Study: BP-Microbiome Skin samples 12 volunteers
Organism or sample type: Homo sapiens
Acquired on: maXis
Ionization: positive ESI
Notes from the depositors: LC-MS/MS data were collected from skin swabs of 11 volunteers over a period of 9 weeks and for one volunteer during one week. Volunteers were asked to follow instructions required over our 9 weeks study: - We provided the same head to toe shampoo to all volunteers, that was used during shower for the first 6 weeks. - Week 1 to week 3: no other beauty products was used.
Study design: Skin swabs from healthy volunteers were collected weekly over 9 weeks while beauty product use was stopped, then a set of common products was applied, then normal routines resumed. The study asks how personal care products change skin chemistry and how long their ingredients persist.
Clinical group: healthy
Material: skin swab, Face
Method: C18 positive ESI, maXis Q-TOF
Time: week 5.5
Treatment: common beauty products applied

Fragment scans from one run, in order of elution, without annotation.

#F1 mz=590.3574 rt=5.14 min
over 30% | 573.3300	123.0791	556.3221	209.1528	171.0893	555.7807	111.0798	143.1046	557.3452	346.1559	189.1096	259.0939	277.2038	329.1711	415.2429	569.3172	369.2309	284.8652	537.2985	196.8672	385.2300	535.2867	295.1871	536.2392	356.2329	533.2428	113.0580	475.9456	303.1677	178.0784	315.2198	428.1753	433.2085	395.1839	493.2526	535.3281

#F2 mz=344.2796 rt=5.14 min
over 30% | 344.2751	240.2329	202.1770	215.1551	293.1176	129.0915	187.1551	138.1416	153.1306	109.0672	173.0921	95.0885	165.1687	109.1046	192.0934	283.8930	114.9769	161.0860	171.0971	183.1733	163.0727	211.1326
10 to 30% | 326.3243	141.0210	212.0232	229.0782	230.2471	309.2168

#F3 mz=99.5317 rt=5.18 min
over 30% | 88.0234	90.5271	99.5298

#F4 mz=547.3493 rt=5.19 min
over 30% | 387.2321	350.2811	511.3289	155.1074	259.2125	227.1236	530.3770	343.2661	376.2036	500.2932	119.0865	149.0986	388.2437	245.1344	272.8817	109.1005	369.2227	409.8728	527.2546	133.9703	192.0962	302.1510	544.2839	197.0765	495.3123	520.8517	529.3044	230.2563	401.2296	337.1173	169.1214	545.2767	419.2712	279.1933	491.2592	264.1357

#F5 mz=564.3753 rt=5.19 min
over 30% | 387.2387	547.3414	143.1109	325.2133	97.0995	159.0815	341.9414	465.1009	562.2891	547.3771	95.1040	521.0604	185.1210	294.0510	215.1027	371.2286	171.1109	251.1215	388.2320	441.1141	176.0786	369.2265	507.3344	561.3281	353.2377	187.1416	280.0310	453.2545	527.3094	338.2497	189.1102	412.2386	463.1309	497.3052	546.7819	306.1483

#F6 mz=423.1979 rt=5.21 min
over 30% | 423.1945	173.1288	212.0812	149.0913	241.1604	403.2790	421.1662	181.0888	123.1204	125.0602	331.1904	156.1341	323.9121	407.1646	339.2339	340.2196	251.0995	295.2112	383.1372	421.2396	140.0643
10 to 30% | 382.1883	398.1257	231.9910	325.2050	234.9221
up to 10% | 247.9686

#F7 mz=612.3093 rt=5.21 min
over 30% | 609.3182	385.1906	132.0993	95.0866	133.0905	303.1263	125.1314	280.1475	99.0465	255.1668	552.3089	184.0704	593.3348	350.2365	592.2838	183.0308	227.1268	325.1942	195.0917	259.0461	140.0666	243.0596	105.0340	189.1266	400.1950	309.1890	609.8533	331.0312	439.2748	241.1296	434.2685	568.1180	281.1665	337.2414	355.2020	453.2334

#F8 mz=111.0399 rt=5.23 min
over 30% | 96.0090	109.0382	99.0129	79.0174	100.0363	97.0313	87.0041	91.0366	88.1186

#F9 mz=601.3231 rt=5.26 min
over 30% | 413.2149	583.3245	227.1282	99.0446	541.3060	397.2245	213.1305	584.4098	118.0842	189.1204	561.9986	377.2339	273.1577	301.1843	547.4052	139.0755	101.0249	228.1496	529.3749	547.2795	566.8301	599.3879	243.1093	259.1549	414.2270	511.2555	123.1182	379.2134	425.2517	494.9940	141.0919	337.9464	484.1604	599.3069	109.0693	506.1486

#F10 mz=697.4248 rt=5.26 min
over 30% | 697.4280	397.2576	513.0460	403.2431	261.0658	165.1202	195.1001	177.1142	604.0058	166.0744	272.1270	333.0780	492.8115	597.3165	445.2280	125.0936	171.1232	576.2304	233.1188	337.2325	199.1499	405.2216	491.3081	499.3112	510.3165	267.1100	660.4139	577.0706	269.2130	312.2236	99.0465	409.1729	483.1068	647.3802	291.0894	411.2585

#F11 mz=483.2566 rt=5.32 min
over 30% | 483.2547	295.1875
10 to 30% | 239.1766	203.1507	161.1330	285.1240	181.1183	263.1805	424.1213	195.1002	231.1804	240.1398	307.9600	259.1678	295.1567	134.1062	171.1207	269.0565	324.2058	448.3755	237.1028	242.0876	197.0655	307.2766	421.1909	249.1441	337.2307	449.2810	279.1504	313.1764	378.2967	173.1367	451.3143	414.6521	141.0660	415.2474

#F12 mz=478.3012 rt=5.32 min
over 30% | 245.1358	227.1267	443.2684	155.1075	459.3144	125.1008	228.1287	333.2015	249.0186	217.1398	273.1770	133.1021	95.0905	478.2964	161.0988	201.1373	247.1412	97.1035	139.0709	338.3020	139.1108	189.1130	243.2055	279.2334	436.1392	165.0871	226.1543	475.3564	189.1431	209.1502	357.2471	443.3468	475.4171
10 to 30% | 233.0673	441.3525	197.1185

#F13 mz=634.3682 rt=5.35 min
over 30% | 393.3049	335.3026
10 to 30% | 409.2777	584.3765	369.2688	384.2940	315.2025	619.3951	280.8768	336.3004	245.1385	545.3052	258.9919	299.1696	395.3188	335.1931	367.2355	371.3307	257.1078	133.0792	243.1249	271.0101	541.2971	335.2695	379.2562	412.2026	581.3625	617.3375	223.1123	268.2707	329.1859	421.2073	477.2090	219.1658	352.2225	394.3154

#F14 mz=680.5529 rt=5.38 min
over 30% | 393.3076	394.3077	290.2447
10 to 30% | 268.2636	397.2114	335.3036	291.2472	91.0556	395.3102	263.0836	368.1577	230.0934	215.1115	336.3043	289.2506	300.2639	331.1290	535.2594
up to 10% | 349.3150	647.2993	390.2088	364.1560	427.2628	393.2591	451.2423	610.4230	273.1413	436.2012	663.3752	678.3958	422.2726	477.2782	659.3619	485.2852	573.8516	666.3738

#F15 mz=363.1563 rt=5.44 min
over 30% | 99.0821	361.2482	267.1423	305.1681	318.1667	179.0932	348.1375	295.1291	243.0998	210.9305	226.9469	259.0619	242.0471	231.1288	361.1688	201.0845	329.2432	275.0862	281.1098	235.2093	267.2658	327.1903	323.7545	343.1334	328.8934	335.6587

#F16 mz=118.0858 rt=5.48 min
over 30% | 118.0879
10 to 30% | 117.0926	118.0388

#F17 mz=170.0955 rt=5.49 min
over 30% | 170.0940	125.1003

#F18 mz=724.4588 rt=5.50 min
over 30% | 233.1205	435.2385	513.7306	377.4463	325.1548	368.0929	189.1293	709.3986	327.0143	538.3361	191.0726	349.1956	420.2651	496.7424	486.3543	397.2219	653.4792	121.0972	373.2406	385.1047	685.3558	687.3661	381.3688	483.2378	630.2171	687.4130	421.3335	439.3707	463.2250	536.9440	226.1212	231.1289	293.2062	459.3014	672.4223	381.8231

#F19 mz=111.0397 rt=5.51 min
over 30% | 88.0245	99.0139	97.0283	100.0124	96.0057	87.0052	102.0384
up to 10% | 100.9130

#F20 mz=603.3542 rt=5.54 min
over 30% | 337.1067	120.0909	486.0784
10 to 30% | 256.0983	303.2164	584.3187	163.1109	153.0943	229.1206	455.2334	199.1079	173.0922	558.3055	567.2468	154.1262	291.0421	289.0648	321.1526	193.1199	601.4194	470.2342	486.2844	285.0602	183.1008	189.1103	227.1255	388.1186	295.1704	587.0947	284.1613	407.1970	551.2585	601.2878	226.1662	265.1060	288.9268

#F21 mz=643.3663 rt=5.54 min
over 30% | 149.0605	315.1238
10 to 30% | 332.1432	255.1289	581.3384	500.2847	626.4652	326.1989	150.0590	366.3116	439.3501	421.2399	626.1866	157.0845	167.1059	235.1508	264.1973	401.2299	613.4033	304.9706	588.3478	248.1378	316.1276	97.1113	153.0865	309.1996	401.2657	239.1274	417.2265	575.0668	609.3109	344.1877	439.2418	565.1371	105.0524	136.1304

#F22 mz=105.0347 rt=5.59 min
over 30% | 105.0339
10 to 30% | 77.0384	95.0495

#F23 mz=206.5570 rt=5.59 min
over 30% | 105.0338	204.0525	195.0483
10 to 30% | 115.0793	160.9931	165.1176	186.0426	148.1171	178.9990	122.1649	192.9706
up to 10% | 189.1484	167.9729	197.1462	105.0727	197.0848	198.2139

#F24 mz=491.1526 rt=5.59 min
over 30% | 334.0952
10 to 30% | 335.0977	149.0592	105.0347	160.9944	475.1106
up to 10% | 476.1137	375.0747	205.0249	249.0404	336.1040	337.2048	483.4301	288.1920	292.2776	294.2078	346.2152	245.1437	465.3195	389.0851	143.1014	335.4039	213.1160	393.1869	327.1509	371.0852	215.0205	273.0750	461.0710	328.9764	333.3319	353.0509	203.0910	184.0673	191.1056	489.3468

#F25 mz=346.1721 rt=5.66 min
over 30% | 163.0031
10 to 30% | 346.1732	93.9906	162.0133
up to 10% | 139.0778	145.0053	126.8293	146.9869	164.0038	241.2036	312.2199	344.3114	144.9895	181.0406	302.2062	181.0148	153.0888	221.0767	164.9976	330.2323	300.2396	311.2196	203.1391	195.0972	303.1988	293.2436	164.0464	194.9112	163.0854	163.1057	167.0518

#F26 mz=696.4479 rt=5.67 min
over 30% | 340.2153
10 to 30% | 341.2147	183.1756	345.1702	203.1507	367.1562	323.1922	659.4401	205.1247	342.2144	379.1425
up to 10% | 336.9925	206.1338	254.1392	693.4990	370.8979	339.2488	184.1755	324.1843	362.2354	470.3205	158.0452	175.1160	233.0946	153.0938	259.1806	335.1166	484.3619	553.2908	126.0984	232.1335	278.2145	575.2719	683.4164	263.1675	561.2969

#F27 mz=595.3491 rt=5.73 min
over 30% | 595.3511	593.3167	337.2509	101.0688	435.2551	381.2795	217.1485	407.2971	163.0692	478.0341	213.1189	372.9756	540.6539	561.2259	97.0662	578.4131	97.1015	405.2175	471.2303	143.1061	159.2069	337.2998	388.2398	534.3307	177.0904	195.0639	203.1137	399.1180	400.2069	351.1858	587.2341	421.2315	473.8360	481.3474	238.9521	465.2853

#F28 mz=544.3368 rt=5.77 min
over 30% | 184.0728	544.3367
10 to 30% | 486.3061	510.0201	161.1012	185.1102	507.9833	542.3240	293.2062	204.8770	267.1608
up to 10% | 433.9373	507.4867	241.0833	321.2178	373.2291	380.2399	288.9701	179.1412	161.1329	287.1953	338.9411	131.0732	321.2451	498.4917	182.0907	185.0789	451.4957	231.1440	253.1607	257.1873	542.7824	133.1066	326.1306	411.2222	143.1109

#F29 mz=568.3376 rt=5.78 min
over 30% | 184.0742	568.3411	187.1062	333.2667	161.8869	565.3685
10 to 30% | 316.2231	321.1987	440.6926	566.3641	315.1847	379.2172	300.9015	304.1863	195.9145	361.2711	275.1985	99.0426	323.2148	411.1980	153.0938	369.1158	191.0397	227.1238	275.1359	295.2010	381.2912	426.1253	535.3606	140.0760	165.1228	287.0909	355.2058	205.1189	223.1181	464.1154

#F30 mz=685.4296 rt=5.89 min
over 30% | 685.4286	683.4139	382.3208	668.4594	165.0948	252.1687	206.0511	333.1689	409.1772	120.9924	587.0660	667.4113
10 to 30% | 293.1656	650.2974	219.1187	203.1026	301.8922	341.2253	665.4202	230.1418	349.2181	455.3184	345.2213	353.2904	418.2627	544.1221	207.1169	379.2020	415.2272	653.4111	287.1618	462.3017	83.0616	371.1124	473.2827	582.3024

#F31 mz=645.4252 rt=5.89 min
over 30% | 609.4125	371.1636	295.6898	215.9113	309.2242	627.4232	245.1470	610.4198	299.0906	135.1188	165.0897	223.1658	189.1322	149.0938	435.2472	203.1876	404.1261	209.0985	253.1388	378.2735	421.2604	643.3989	250.1681	443.3134
10 to 30% | 133.0838	230.1388	423.2989	611.3569	167.1034	369.1657	375.1174	387.2498	418.3156	645.4297	220.0732	265.1514

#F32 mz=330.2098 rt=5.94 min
over 30% | 159.0138	113.0961	313.1884	125.1003	81.0734	90.0605	185.0291	271.1082	277.2603	153.1258	254.2849	258.1479	265.2193	272.2156	164.0771	183.1734	149.0670	231.2347	295.2249	176.1024	268.2647	106.0368	121.1038	268.1996	253.1671
10 to 30% | 311.2549	327.0971	258.2405

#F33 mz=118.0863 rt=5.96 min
over 30% | 118.0870
10 to 30% | 117.8489	118.3804

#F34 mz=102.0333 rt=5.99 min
over 30% | 88.0241	99.5319

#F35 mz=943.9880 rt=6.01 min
over 30% | 943.9821	277.1478	369.0166	617.0767	382.0681	494.9587	294.2012	401.2856	395.3147	541.3432	331.1978	391.1912	413.1031	929.5883	495.8304	521.3148	279.1171	296.2985	597.3895	613.3294	737.4149	898.9995	309.1996	883.2205	198.1077	759.2484	827.9637	313.1869	336.2311	482.7706	911.5841	399.1814	699.3378	808.4428	253.1893	599.3055

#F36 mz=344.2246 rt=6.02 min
over 30% | 328.3180	327.0797	114.1322	215.0240	311.3038	336.4022	321.1773	199.0516	327.2372	302.0197	327.1933	258.9341	310.3060	95.0865	327.2659	197.1127	240.2291	241.2329	325.2466	282.2877	337.1939	281.2232	171.0165	281.8503	163.0753	187.0926
10 to 30% | 326.8597	261.2359
up to 10% | 329.3118

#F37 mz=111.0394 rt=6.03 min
over 30% | 99.0129	111.0380	79.0209	99.9507	92.9413	108.9614

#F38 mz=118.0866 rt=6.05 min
over 30% | 118.0871
10 to 30% | 87.8575

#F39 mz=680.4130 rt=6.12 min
over 30% | 365.1362
10 to 30% | 338.2646	366.1384	600.4601	337.0996
up to 10% | 339.2706	281.1599	603.3074	144.9743	186.1286	333.1796	338.1220	659.6377	647.4371	367.2696	644.4247	562.0411	229.1536	583.3723	113.0560	163.0728	569.6876	603.3563	228.1976	539.3329	658.3721	420.2978	619.1326	357.8371	392.2849	624.4316	99.0841	338.3074	384.0016	421.1785	537.0869

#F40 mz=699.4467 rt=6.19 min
over 30% | 699.4417
10 to 30% | 388.2773	600.4677	697.3658	232.1304
up to 10% | 456.3497	101.0589	356.2520	263.2417	399.1769	205.1503	223.1360	479.3000	665.4507	697.3032	638.8455	667.3701	687.8721	301.1637	639.3682	226.1871	251.0650	303.2026	443.2966	681.4231	270.1598	359.1848	227.1329	483.0895	605.4166	109.0611	153.1234	437.2691	696.4547	258.1096	379.1924
